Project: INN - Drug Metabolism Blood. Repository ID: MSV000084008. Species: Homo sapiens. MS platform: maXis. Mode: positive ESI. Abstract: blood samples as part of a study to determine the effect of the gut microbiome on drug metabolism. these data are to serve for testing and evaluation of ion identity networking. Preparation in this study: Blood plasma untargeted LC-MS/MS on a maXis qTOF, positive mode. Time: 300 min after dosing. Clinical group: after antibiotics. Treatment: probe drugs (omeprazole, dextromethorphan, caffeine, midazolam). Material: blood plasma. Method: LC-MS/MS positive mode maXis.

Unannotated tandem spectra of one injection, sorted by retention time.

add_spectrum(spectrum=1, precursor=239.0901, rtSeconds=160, x=[146.916, 152.968, 181.092, 192.103, 202.962, 215.013, 239.088], h=[48, 85, 67, 112, 69, 43, 1000])

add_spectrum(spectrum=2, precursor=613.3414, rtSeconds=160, x=[177.103, 193.000, 240.113, 375.782, 383.157, 384.103, 390.972, 403.030, 420.061, 422.899, 438.829, 441.459, 448.837, 455.841, 537.002, 538.589, 611.259, 613.340], h=[24, 31, 37, 30, 41, 29, 26, 44, 28, 29, 38, 30, 25, 43, 80, 26, 25, 1000])

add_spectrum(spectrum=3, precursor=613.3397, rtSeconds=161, x=[84.043, 89.059, 136.076, 204.062, 375.730, 440.037, 450.908, 454.083, 455.459, 464.976, 486.221, 498.244, 509.147, 515.787, 517.617, 575.827, 582.298, 613.339], h=[88, 86, 117, 83, 88, 96, 78, 101, 86, 86, 86, 78, 86, 91, 117, 130, 86, 1000])

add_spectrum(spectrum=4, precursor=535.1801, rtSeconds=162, x=[132.988, 205.094, 239.088, 250.015, 251.060, 261.073, 279.087, 280.086, 311.062, 315.059, 378.851, 384.988, 404.983, 416.870, 455.155, 475.156, 504.803, 532.279], h=[43, 42, 121, 38, 49, 78, 1000, 232, 35, 44, 39, 47, 46, 36, 48, 68, 44, 47])

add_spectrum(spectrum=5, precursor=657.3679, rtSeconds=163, x=[135.015, 142.074, 158.961, 260.898, 291.055, 323.021, 382.751, 410.656, 440.969, 453.078, 483.039, 506.882, 511.903, 521.032, 555.980, 604.328, 655.288, 657.373], h=[111, 85, 116, 69, 77, 93, 95, 61, 61, 93, 85, 90, 95, 61, 98, 90, 127, 1000])

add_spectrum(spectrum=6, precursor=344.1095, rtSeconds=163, x=[149.072, 154.014, 164.069, 167.108, 183.122, 197.114, 198.068, 202.109, 224.082, 252.063, 300.075, 302.959, 329.126, 344.106], h=[87, 90, 98, 92, 79, 62, 103, 60, 65, 73, 54, 43, 90, 1000])

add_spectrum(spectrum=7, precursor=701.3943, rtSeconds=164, x=[80.946, 283.099, 293.004, 303.997, 370.100, 418.874, 433.096, 461.954, 516.838, 539.602, 576.934, 582.763, 591.356, 644.006, 645.024, 681.414, 699.423, 701.394], h=[52, 59, 54, 81, 47, 63, 57, 62, 55, 59, 52, 62, 57, 620, 89, 76, 47, 1000])

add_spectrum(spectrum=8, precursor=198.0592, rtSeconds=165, x=[114.067, 136.024, 136.078, 142.964, 148.018, 150.092, 154.868, 165.025, 171.057, 180.049, 181.054, 198.061], h=[14, 28, 13, 22, 28, 65, 18, 81, 14, 423, 179, 1000])

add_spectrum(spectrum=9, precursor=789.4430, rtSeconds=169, x=[86.059, 86.097, 175.029, 393.935, 424.257, 454.728, 562.911, 592.073, 598.844, 623.907, 652.244, 695.127, 713.390, 717.026, 724.003, 751.934, 781.485, 789.440], h=[132, 141, 141, 138, 184, 135, 105, 102, 164, 132, 118, 128, 122, 109, 105, 118, 99, 1000])

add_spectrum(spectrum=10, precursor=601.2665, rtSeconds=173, x=[255.112, 267.115, 283.107, 299.137, 300.139, 301.119, 301.162, 302.122, 302.156, 358.939, 368.966, 405.819, 414.878, 422.184, 519.044, 530.676, 542.862, 601.260], h=[287, 103, 233, 106, 184, 486, 396, 136, 230, 109, 124, 115, 112, 115, 118, 106, 103, 1000])

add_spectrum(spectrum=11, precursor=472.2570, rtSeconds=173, x=[89.058, 133.084, 142.938, 165.096, 197.109, 203.068, 246.224, 280.899, 297.171, 351.024, 353.901, 363.822, 426.122, 437.491, 442.651, 449.097, 469.160, 472.256], h=[102, 82, 168, 87, 122, 54, 84, 51, 54, 102, 64, 74, 64, 61, 71, 56, 56, 1000])

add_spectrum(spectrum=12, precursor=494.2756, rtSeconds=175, x=[166.077, 215.070, 248.961, 262.882, 300.989, 338.125, 355.115, 367.108, 374.914, 376.980, 387.080, 412.312, 426.090, 459.131, 469.217, 475.211, 492.277, 494.271], h=[166, 123, 134, 113, 109, 113, 123, 78, 81, 74, 130, 120, 144, 102, 123, 102, 116, 1000])

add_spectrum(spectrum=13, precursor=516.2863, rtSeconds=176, x=[89.058, 188.105, 288.107, 352.158, 359.137, 361.134, 390.030, 394.959, 406.179, 436.992, 451.494, 465.994, 469.206, 476.996, 513.267, 513.770, 514.286, 516.282], h=[77, 96, 77, 71, 81, 98, 69, 65, 102, 85, 100, 90, 73, 81, 73, 94, 88, 1000])

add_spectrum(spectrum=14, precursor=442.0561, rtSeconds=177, x=[121.093, 136.080, 151.100, 182.064, 183.068, 184.060, 212.012, 233.068, 254.140, 269.120, 282.129, 296.931, 297.148, 362.100, 363.108, 364.097, 379.934, 424.195], h=[34, 29, 109, 1000, 102, 82, 38, 34, 29, 40, 70, 33, 51, 247, 57, 55, 31, 30])

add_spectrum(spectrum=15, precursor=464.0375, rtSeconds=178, x=[255.108, 282.126, 303.139, 306.108, 320.138, 321.144, 328.114, 329.116, 330.132, 350.099, 369.658, 384.086, 385.085, 390.014, 393.990, 420.883, 445.155, 464.033], h=[141, 314, 138, 131, 314, 200, 689, 193, 135, 193, 145, 214, 162, 197, 138, 138, 159, 1000])

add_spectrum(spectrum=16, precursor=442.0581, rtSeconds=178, x=[136.076, 137.060, 182.064, 183.064, 184.063, 246.969, 268.037, 273.007, 282.131, 283.130, 297.146, 298.156, 340.150, 362.108, 363.092, 412.240, 413.011, 414.979], h=[99, 108, 1000, 260, 121, 77, 74, 81, 87, 93, 189, 65, 99, 276, 77, 105, 99, 102])

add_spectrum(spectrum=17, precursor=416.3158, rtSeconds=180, x=[151.100, 197.010, 238.152, 260.895, 305.007, 308.022, 311.827, 355.221, 363.172, 370.081, 371.278, 405.172, 414.200, 416.319], h=[44, 44, 54, 56, 46, 54, 63, 27, 54, 41, 54, 60, 51, 1000])

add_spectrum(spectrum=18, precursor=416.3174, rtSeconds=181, x=[118.991, 182.881, 221.137, 241.088, 262.956, 279.110, 281.073, 282.978, 299.053, 299.138, 301.116, 306.021, 328.249, 335.127, 373.235, 394.917, 414.306, 416.318], h=[51, 44, 59, 51, 44, 59, 64, 55, 44, 77, 60, 59, 75, 59, 71, 59, 66, 1000])

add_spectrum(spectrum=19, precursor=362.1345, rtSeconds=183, x=[120.080, 136.076, 149.071, 150.091, 151.059, 151.100, 166.086, 168.102, 169.106, 170.105, 195.023, 197.018, 214.055, 283.134, 284.134, 285.137, 298.157, 299.158], h=[203, 132, 429, 877, 40, 338, 178, 1000, 108, 103, 377, 68, 392, 68, 51, 52, 887, 64])

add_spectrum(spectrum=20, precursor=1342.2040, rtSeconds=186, x=[138.055, 168.067, 186.074, 204.086, 274.093, 275.095, 292.112, 366.135, 367.142, 657.239, 983.824, 1300.392, 1326.942, 1327.109, 1330.714, 1336.912, 1337.044, 1338.439], h=[779, 490, 336, 1000, 644, 221, 478, 766, 301, 254, 264, 221, 236, 316, 286, 291, 269, 231])

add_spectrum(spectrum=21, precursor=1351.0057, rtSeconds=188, x=[144.064, 204.086, 274.093, 292.103, 366.138, 489.220, 980.115, 1242.057, 1288.508, 1322.838, 1325.939, 1334.576, 1335.522, 1338.787, 1342.339, 1345.105, 1345.520, 1349.127], h=[268, 576, 1000, 412, 451, 223, 216, 332, 293, 229, 229, 253, 250, 387, 223, 332, 247, 253])

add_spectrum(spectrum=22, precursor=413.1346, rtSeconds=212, x=[137.132, 142.939, 221.853, 227.075, 238.147, 267.184, 271.025, 283.908, 284.929, 313.130, 330.115, 340.179, 355.155, 371.003, 390.859, 396.259, 411.250], h=[64, 1000, 62, 43, 104, 60, 56, 70, 81, 58, 118, 46, 41, 62, 60, 72, 64])

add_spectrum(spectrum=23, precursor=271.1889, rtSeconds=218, x=[172.882, 182.919, 195.139, 206.887, 230.108, 255.211, 256.262, 271.188], h=[64, 31, 70, 59, 70, 41, 41, 1000])

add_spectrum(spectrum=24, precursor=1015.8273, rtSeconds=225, x=[86.095, 120.081, 129.102, 130.048, 136.076, 138.053, 147.077, 223.109, 288.157, 289.158, 292.112, 366.142, 398.201, 416.224, 417.214, 970.820, 1008.420, 1010.964], h=[295, 1000, 323, 263, 928, 260, 639, 499, 624, 263, 292, 257, 328, 284, 278, 230, 278, 284])

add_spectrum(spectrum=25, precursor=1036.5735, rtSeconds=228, x=[86.094, 138.058, 186.074, 204.093, 292.108, 355.189, 366.139, 463.231, 531.222, 532.222, 826.416, 884.139, 949.380, 967.252, 995.026, 1008.417, 1017.876, 1025.300], h=[138, 81, 113, 128, 69, 129, 135, 72, 1000, 93, 76, 70, 106, 82, 66, 71, 97, 85])

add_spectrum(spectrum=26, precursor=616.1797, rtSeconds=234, x=[215.080, 243.938, 285.125, 289.940, 292.924, 313.052, 463.199, 476.182, 477.899, 498.152, 500.179, 557.172, 582.241, 595.281, 599.253, 600.265, 614.183, 616.179], h=[39, 40, 60, 58, 43, 50, 65, 62, 55, 49, 44, 120, 41, 43, 46, 59, 53, 1000])

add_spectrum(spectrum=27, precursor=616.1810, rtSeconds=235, x=[269.936, 286.127, 297.136, 299.143, 329.186, 333.201, 384.170, 389.797, 476.012, 498.153, 521.963, 522.220, 555.170, 557.163, 558.161, 569.696, 614.183, 616.176], h=[48, 45, 34, 68, 38, 33, 34, 34, 32, 37, 38, 41, 46, 245, 63, 40, 147, 1000])

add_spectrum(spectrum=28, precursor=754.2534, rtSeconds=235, x=[129.100, 241.084, 271.137, 299.138, 438.131, 450.101, 450.129, 451.109, 469.125, 478.749, 517.275, 569.303, 584.265, 585.090, 585.274, 717.832, 726.716, 737.246], h=[80, 84, 95, 1000, 111, 268, 243, 127, 175, 89, 114, 84, 893, 100, 268, 98, 86, 95])

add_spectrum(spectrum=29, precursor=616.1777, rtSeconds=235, x=[167.039, 213.929, 232.990, 463.209, 478.196, 478.753, 498.138, 512.654, 526.133, 529.002, 540.011, 557.164, 558.165, 573.259, 600.268, 614.187, 614.327, 616.175], h=[27, 33, 32, 34, 58, 32, 133, 28, 28, 36, 77, 264, 129, 28, 29, 86, 36, 1000])

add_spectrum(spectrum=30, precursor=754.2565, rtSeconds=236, x=[159.099, 179.158, 185.053, 201.085, 269.104, 299.139, 300.137, 301.153, 329.105, 450.119, 468.129, 469.135, 555.317, 584.259, 585.273, 586.253, 600.158, 736.251], h=[88, 80, 74, 125, 114, 438, 123, 117, 117, 344, 196, 110, 82, 1000, 177, 117, 86, 169])

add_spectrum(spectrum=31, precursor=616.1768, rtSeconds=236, x=[229.924, 267.957, 271.144, 301.120, 333.950, 393.972, 451.227, 454.557, 498.143, 498.176, 499.147, 540.008, 557.164, 558.170, 559.176, 600.264, 614.176, 616.174], h=[25, 28, 23, 21, 34, 25, 26, 23, 63, 27, 30, 28, 202, 110, 22, 29, 109, 1000])

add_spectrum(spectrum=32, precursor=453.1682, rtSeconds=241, x=[95.088, 195.065, 242.953, 250.990, 252.895, 279.143, 320.103, 333.033, 346.280, 407.183, 411.157, 414.118, 415.154, 415.272, 431.732, 435.320, 451.304, 453.169], h=[136, 110, 88, 104, 81, 75, 143, 75, 136, 133, 75, 65, 81, 58, 146, 71, 127, 1000])

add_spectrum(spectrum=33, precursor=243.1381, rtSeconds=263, x=[183.908, 202.114, 206.201, 208.048, 216.919, 220.869, 222.262, 243.136], h=[84, 47, 59, 109, 111, 86, 70, 1000])

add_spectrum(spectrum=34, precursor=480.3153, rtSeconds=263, x=[135.117, 139.147, 159.022, 223.168, 309.296, 339.290, 340.293, 341.290, 379.240, 382.254, 414.025, 418.819, 419.264, 423.326, 434.265, 441.348, 451.031, 478.159], h=[52, 55, 75, 69, 55, 1000, 219, 95, 53, 74, 52, 57, 125, 69, 67, 80, 50, 53])

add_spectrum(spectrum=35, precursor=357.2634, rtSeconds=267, x=[131.084, 133.933, 191.185, 257.240, 267.201, 288.920, 296.978, 316.007, 331.298, 332.311, 333.199, 335.820, 346.157, 355.110, 357.265], h=[94, 92, 58, 75, 72, 92, 58, 67, 83, 108, 97, 89, 75, 103, 1000])

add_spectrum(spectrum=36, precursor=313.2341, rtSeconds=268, x=[202.876, 250.059, 261.140, 263.916, 271.120, 277.223, 279.283, 281.236, 282.277, 295.222, 311.264, 313.233], h=[74, 87, 106, 55, 94, 119, 77, 100, 116, 87, 84, 1000])

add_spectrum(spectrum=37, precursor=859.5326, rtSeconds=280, x=[151.097, 170.062, 233.129, 284.251, 287.143, 374.739, 401.225, 458.921, 542.365, 594.604, 595.472, 627.609, 641.340, 665.029, 712.685, 717.305, 756.469, 857.894], h=[750, 711, 692, 981, 769, 539, 654, 866, 577, 558, 654, 577, 711, 711, 635, 654, 596, 1000])

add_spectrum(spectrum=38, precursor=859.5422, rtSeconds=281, x=[131.118, 159.080, 181.100, 185.170, 322.236, 365.144, 420.995, 490.248, 515.233, 609.052, 635.664, 695.193, 798.343, 801.198, 816.496, 840.958, 850.920, 859.543], h=[55, 65, 66, 76, 52, 68, 60, 58, 76, 60, 99, 52, 57, 88, 61, 54, 110, 1000])

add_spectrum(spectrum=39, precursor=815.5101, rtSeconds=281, x=[184.076, 301.168, 332.131, 360.218, 414.021, 418.221, 436.832, 476.751, 480.231, 669.132, 698.286, 757.091, 764.430, 773.060, 794.513, 807.852, 813.539, 815.513], h=[83, 45, 42, 59, 52, 42, 45, 44, 59, 48, 55, 45, 74, 48, 44, 56, 46, 1000])

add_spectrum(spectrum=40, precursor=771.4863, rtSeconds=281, x=[89.058, 249.188, 327.217, 381.224, 469.167, 478.075, 483.164, 489.978, 539.054, 553.032, 590.959, 630.661, 685.364, 691.354, 710.079, 768.537, 769.903, 771.490], h=[47, 55, 55, 44, 42, 86, 79, 56, 84, 44, 56, 55, 44, 56, 45, 53, 58, 1000])

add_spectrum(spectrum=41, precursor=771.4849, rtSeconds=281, x=[86.095, 159.090, 244.131, 247.199, 323.959, 369.871, 372.153, 479.215, 483.151, 535.104, 611.553, 681.736, 696.962, 711.798, 729.857, 738.094, 738.932, 771.483], h=[32, 33, 22, 25, 28, 33, 24, 34, 23, 35, 43, 25, 31, 28, 26, 42, 23, 1000])

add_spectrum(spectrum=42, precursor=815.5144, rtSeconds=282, x=[82.992, 184.079, 201.126, 274.964, 449.250, 459.227, 464.463, 471.265, 488.246, 509.746, 555.197, 558.019, 573.282, 625.873, 676.259, 729.454, 812.693, 815.510], h=[46, 87, 95, 44, 46, 44, 46, 53, 44, 57, 41, 43, 51, 43, 43, 46, 60, 1000])

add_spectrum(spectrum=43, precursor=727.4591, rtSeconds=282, x=[133.090, 204.084, 258.096, 274.104, 287.156, 300.826, 363.280, 390.183, 452.186, 500.059, 527.351, 548.270, 564.450, 567.383, 685.380, 690.519, 708.964, 727.459], h=[31, 31, 39, 33, 32, 23, 25, 24, 27, 24, 24, 24, 27, 27, 25, 32, 25, 1000])

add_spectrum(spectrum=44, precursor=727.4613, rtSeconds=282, x=[287.149, 288.944, 294.025, 295.976, 296.980, 344.233, 361.186, 371.294, 431.801, 472.062, 479.151, 527.101, 612.968, 650.023, 650.146, 677.715, 719.387, 727.460], h=[35, 16, 22, 16, 27, 22, 16, 22, 22, 16, 22, 22, 18, 17, 21, 17, 27, 1000])

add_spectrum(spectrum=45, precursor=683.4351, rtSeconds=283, x=[87.079, 109.100, 116.022, 186.077, 228.091, 257.130, 279.112, 408.184, 464.279, 465.244, 548.206, 568.899, 602.320, 608.221, 680.459, 680.619, 681.371, 683.437], h=[17, 19, 22, 16, 21, 15, 18, 17, 28, 16, 19, 15, 18, 21, 18, 16, 26, 1000])

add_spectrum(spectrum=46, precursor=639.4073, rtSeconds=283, x=[165.091, 166.094, 203.056, 227.899, 293.082, 298.731, 305.238, 311.057, 365.736, 396.902, 425.344, 443.359, 461.376, 464.158, 495.166, 519.165, 553.308, 639.407], h=[248, 38, 24, 25, 23, 27, 21, 21, 31, 25, 21, 104, 46, 25, 21, 34, 42, 1000])

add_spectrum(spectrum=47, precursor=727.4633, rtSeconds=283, x=[167.180, 204.085, 214.118, 226.943, 367.222, 374.146, 374.198, 461.359, 465.372, 481.113, 514.288, 542.279, 592.313, 641.346, 691.207, 719.662, 724.534, 727.462], h=[68, 43, 61, 46, 45, 41, 49, 43, 46, 44, 43, 73, 54, 43, 41, 40, 45, 1000])

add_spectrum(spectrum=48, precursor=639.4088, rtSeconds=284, x=[137.094, 138.054, 153.087, 165.091, 166.096, 188.104, 223.143, 274.263, 317.022, 337.103, 425.342, 443.352, 444.354, 461.370, 599.068, 625.833, 636.503, 639.407], h=[26, 24, 22, 384, 159, 21, 22, 26, 22, 23, 28, 81, 51, 35, 25, 22, 28, 1000])

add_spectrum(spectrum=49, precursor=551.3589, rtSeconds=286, x=[143.070, 195.143, 199.093, 210.046, 211.083, 235.127, 316.141, 329.168, 387.257, 413.326, 424.964, 484.723, 493.272, 506.130, 515.371, 548.364, 549.375, 551.356], h=[28, 28, 35, 23, 25, 25, 27, 27, 25, 30, 27, 27, 24, 34, 46, 43, 101, 1000])

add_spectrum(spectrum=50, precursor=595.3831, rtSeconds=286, x=[233.879, 268.967, 279.109, 292.999, 337.278, 338.283, 339.294, 377.327, 427.295, 441.348, 469.113, 510.337, 511.287, 517.930, 530.074, 533.414, 593.439, 595.382], h=[51, 39, 34, 35, 203, 60, 99, 36, 32, 40, 34, 55, 35, 32, 58, 41, 36, 1000])

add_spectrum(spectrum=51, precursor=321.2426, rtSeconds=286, x=[128.168, 136.045, 141.022, 200.993, 248.945, 255.214, 259.255, 262.165, 267.273, 285.226, 311.212, 319.228, 319.271, 321.240], h=[47, 37, 43, 33, 53, 37, 52, 43, 35, 38, 67, 150, 107, 1000])

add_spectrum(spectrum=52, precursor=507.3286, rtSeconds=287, x=[187.087, 205.047, 225.047, 261.146, 326.910, 345.278, 371.251, 380.279, 423.205, 425.200, 436.330, 443.166, 451.337, 460.166, 473.998, 504.350, 505.362, 507.333], h=[137, 99, 99, 120, 114, 108, 105, 108, 251, 120, 102, 137, 102, 123, 114, 111, 260, 1000])

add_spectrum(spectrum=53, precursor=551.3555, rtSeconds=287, x=[269.097, 269.210, 294.195, 301.146, 307.185, 317.210, 323.122, 342.111, 385.357, 417.299, 427.404, 486.918, 489.266, 513.087, 548.395, 549.322, 549.364, 551.359], h=[79, 68, 81, 66, 75, 93, 64, 66, 66, 73, 66, 108, 77, 68, 68, 66, 151, 1000])

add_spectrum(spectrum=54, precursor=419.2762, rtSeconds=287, x=[162.090, 167.143, 176.902, 181.020, 203.105, 225.044, 240.936, 284.269, 293.139, 313.210, 341.057, 344.189, 374.254, 378.141, 403.323, 417.298, 417.344, 419.279], h=[104, 92, 110, 75, 145, 92, 101, 81, 104, 110, 75, 81, 84, 127, 104, 98, 130, 1000])

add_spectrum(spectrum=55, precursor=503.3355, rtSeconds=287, x=[97.101, 127.111, 173.133, 175.116, 199.009, 223.023, 242.930, 283.187, 289.180, 297.134, 320.137, 372.236, 385.278, 423.203, 424.216, 449.376, 469.339, 503.336], h=[273, 266, 357, 240, 286, 234, 253, 584, 286, 273, 260, 247, 240, 455, 422, 247, 331, 1000])

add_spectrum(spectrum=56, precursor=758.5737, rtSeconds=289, x=[184.072, 428.154, 433.304, 435.142, 442.123, 459.303, 489.165, 499.257, 573.515, 590.570, 639.125, 652.577, 677.430, 691.437, 703.703, 724.858, 755.597, 758.577], h=[604, 95, 120, 109, 100, 161, 84, 97, 97, 125, 84, 95, 84, 95, 95, 95, 95, 1000])

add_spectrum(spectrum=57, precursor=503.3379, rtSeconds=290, x=[160.950, 165.164, 261.153, 266.222, 283.149, 283.190, 289.180, 322.240, 331.267, 401.329, 425.200, 447.344, 449.354, 485.312, 489.352, 501.321, 501.385, 503.336], h=[96, 99, 128, 113, 113, 259, 131, 140, 99, 119, 96, 154, 119, 99, 102, 195, 169, 1000])

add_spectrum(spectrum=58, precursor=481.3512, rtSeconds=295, x=[112.082, 123.041, 177.131, 177.165, 183.118, 199.003, 211.133, 262.155, 284.957, 319.216, 403.375, 414.235, 429.343, 435.228, 441.887, 466.361, 479.370, 481.351], h=[135, 151, 141, 151, 135, 128, 131, 151, 118, 118, 118, 118, 145, 125, 125, 138, 239, 1000])

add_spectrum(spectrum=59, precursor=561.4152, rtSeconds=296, x=[193.163, 205.162, 262.196, 263.085, 263.129, 265.188, 295.118, 315.163, 377.250, 486.231, 500.262, 541.456, 543.385, 545.413, 551.271, 558.399, 559.399, 561.412], h=[90, 83, 90, 80, 88, 78, 144, 95, 144, 95, 92, 88, 141, 78, 90, 92, 331, 1000])

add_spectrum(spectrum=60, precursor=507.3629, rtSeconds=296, x=[171.103, 177.014, 227.124, 259.132, 266.221, 277.224, 317.208, 324.821, 335.310, 339.281, 360.311, 443.351, 453.329, 472.357, 474.376, 487.411, 505.345, 507.367], h=[89, 87, 408, 87, 134, 182, 96, 87, 109, 180, 84, 89, 137, 87, 107, 157, 497, 1000])

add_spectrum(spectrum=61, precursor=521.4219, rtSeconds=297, x=[135.116, 139.081, 189.164, 207.182, 223.171, 343.268, 347.297, 348.296, 467.350, 467.391, 485.352, 486.359, 488.367, 501.396, 503.408, 518.349, 519.414, 521.426], h=[84, 84, 108, 118, 89, 92, 184, 95, 118, 110, 87, 95, 85, 97, 172, 166, 118, 1000])

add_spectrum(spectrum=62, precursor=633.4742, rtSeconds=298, x=[126.878, 189.002, 237.085, 284.814, 303.109, 317.207, 339.250, 373.289, 386.129, 428.940, 443.280, 552.846, 577.330, 584.209, 587.268, 631.413, 631.456, 633.479], h=[117, 129, 120, 107, 117, 158, 158, 117, 110, 151, 129, 120, 186, 132, 110, 129, 492, 1000])

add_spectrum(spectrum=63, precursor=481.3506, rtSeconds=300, x=[127.113, 175.147, 200.036, 205.156, 277.218, 337.237, 339.250, 340.256, 377.278, 423.341, 429.343, 445.746, 449.367, 461.376, 465.361, 479.320, 479.366, 481.353], h=[50, 57, 49, 42, 61, 50, 86, 82, 54, 141, 52, 47, 48, 76, 100, 141, 262, 1000])

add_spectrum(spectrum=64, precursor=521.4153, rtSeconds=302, x=[95.083, 133.100, 147.116, 221.201, 267.188, 345.283, 347.294, 348.300, 407.325, 457.410, 477.392, 485.376, 501.385, 502.394, 503.414, 504.413, 519.369, 521.417], h=[220, 227, 307, 217, 211, 208, 1000, 278, 249, 198, 217, 198, 351, 198, 265, 220, 607, 629])

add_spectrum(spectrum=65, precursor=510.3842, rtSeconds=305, x=[135.116, 187.112, 193.129, 227.125, 269.218, 282.951, 299.286, 321.274, 345.287, 389.268, 409.294, 415.360, 475.383, 477.387, 493.390, 507.371, 508.376, 510.387], h=[93, 101, 110, 366, 99, 130, 101, 106, 159, 91, 110, 106, 191, 133, 379, 669, 482, 1000])

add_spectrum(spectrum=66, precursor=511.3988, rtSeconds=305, x=[161.135, 227.124, 235.212, 339.256, 349.316, 379.294, 455.354, 457.369, 474.365, 475.383, 491.373, 492.388, 493.390, 494.411, 495.394, 508.378, 509.319, 509.383], h=[44, 71, 40, 67, 43, 41, 47, 41, 49, 147, 54, 73, 230, 57, 56, 122, 41, 1000])

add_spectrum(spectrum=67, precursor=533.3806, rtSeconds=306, x=[139.111, 162.846, 179.012, 253.141, 260.245, 282.279, 299.262, 339.255, 353.246, 391.287, 400.252, 401.318, 443.128, 451.242, 517.397, 518.366, 531.370, 533.381], h=[66, 64, 70, 66, 66, 66, 114, 156, 93, 71, 68, 83, 71, 125, 124, 75, 508, 1000])

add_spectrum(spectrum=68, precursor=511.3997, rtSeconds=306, x=[125.098, 133.067, 149.095, 153.127, 161.135, 263.236, 281.252, 283.263, 299.267, 315.236, 353.300, 437.352, 455.358, 477.390, 478.393, 493.392, 508.370, 509.385], h=[165, 108, 112, 152, 130, 105, 127, 178, 165, 147, 116, 130, 158, 165, 134, 301, 224, 1000])

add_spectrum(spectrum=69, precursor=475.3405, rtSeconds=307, x=[113.030, 170.990, 209.133, 215.178, 300.275, 309.213, 310.262, 320.226, 325.217, 331.009, 368.062, 379.287, 415.351, 428.931, 436.380, 472.319, 473.325, 475.339], h=[67, 75, 83, 104, 81, 69, 81, 77, 73, 90, 67, 69, 79, 81, 75, 102, 163, 1000])

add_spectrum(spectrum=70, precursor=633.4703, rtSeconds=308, x=[140.050, 229.038, 248.086, 277.088, 299.143, 305.251, 308.806, 308.861, 339.263, 391.222, 397.150, 470.313, 495.253, 505.114, 577.335, 630.443, 631.455, 633.464], h=[46, 41, 54, 41, 76, 42, 41, 47, 71, 48, 46, 45, 48, 43, 48, 144, 156, 1000])

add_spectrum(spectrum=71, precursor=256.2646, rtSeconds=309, x=[83.089, 85.099, 86.103, 121.100, 154.021, 163.006, 185.144, 191.990, 200.193, 219.210, 231.061, 233.896, 235.104, 235.897, 239.160, 241.094, 251.905, 256.268], h=[90, 104, 97, 90, 97, 62, 74, 85, 53, 69, 46, 166, 53, 141, 85, 85, 65, 1000])

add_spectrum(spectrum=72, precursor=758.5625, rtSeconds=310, x=[95.086, 125.000, 145.122, 146.913, 184.074, 185.080, 261.169, 291.214, 295.221, 331.279, 353.265, 391.284, 397.243, 454.072, 491.213, 710.340, 743.609, 758.568], h=[20, 22, 20, 21, 1000, 85, 22, 22, 28, 30, 27, 25, 24, 20, 25, 33, 42, 558])

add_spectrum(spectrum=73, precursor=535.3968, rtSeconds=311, x=[81.069, 253.144, 254.146, 261.181, 264.080, 295.232, 327.251, 339.249, 340.255, 403.361, 481.372, 499.371, 500.385, 519.409, 532.366, 533.335, 533.376, 535.396], h=[70, 108, 74, 65, 70, 80, 81, 434, 113, 87, 67, 111, 77, 213, 166, 99, 690, 1000])

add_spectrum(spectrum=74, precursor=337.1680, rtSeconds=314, x=[153.057, 165.021, 170.993, 172.989, 174.992, 181.052, 185.010, 189.007, 191.002, 199.005, 201.012, 205.022, 225.042, 227.040, 239.063, 335.152, 335.176, 337.169], h=[122, 94, 210, 112, 99, 122, 146, 236, 146, 125, 184, 119, 234, 120, 181, 135, 145, 1000])
